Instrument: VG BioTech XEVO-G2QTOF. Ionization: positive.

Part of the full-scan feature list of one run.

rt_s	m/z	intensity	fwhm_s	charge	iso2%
50	1049.518	3.1e2	1	-	-
50	376.803	6.6e2	1	-	-
50	1001.505	3.6e2	1	1	-
50	517.815	3.1e2	1	-	-
50	376.808	7.6e2	2	-	-
50	210.882	6.5e2	2	-	-
50	1085.457	4.3e2	1	-	-
50	1126.454	3.9e2	1	-	-
50	1040.462	3.8e2	1	-	-
50	1122.456	3.4e2	1	-	-
50	966.514	2.9e2	1	-	-
50	958.512	5.2e2	1	1	-
50	349.881	5.1e2	1	-	-
50	700.625	5.1e2	1	-	-
50	952.509	5.0e2	1	-	-
50	1124.423	4.3e2	0	-	-
50	517.806	3.4e2	1	-	-
50	1294.369	3.2e2	1	1	93
50	1043.487	3.2e2	1	-	-
50	702.624	6.5e2	1	-	-
50	784.590	5.7e2	1	-	-
50	618.666	5.1e2	1	-	-
50	700.634	5.0e2	1	-	-
50	1122.424	4.6e2	1	-	-
50	452.738	4.4e2	1	-	-
50	872.555	3.4e2	1	-	-
50	1084.467	3.0e2	1	-	-
50	284.815	6.2e2	1	-	-
50	1038.466	5.2e2	1	-	-
50	601.773	5.0e2	1	-	-
50	956.506	4.7e2	1	1	-
50	868.537	4.7e2	1	-	-
50	954.490	3.2e2	1	-	-
50	786.585	6.1e2	1	-	-
50	366.774	4.3e2	1	-	-
50	333.882	4.0e2	1	-	-
51	331.875	7.6e2	1	-	-
51	212.841	4.9e2	1	-	-
51	946.478	4.1e2	1	-	-
51	583.762	3.3e2	1	-	-
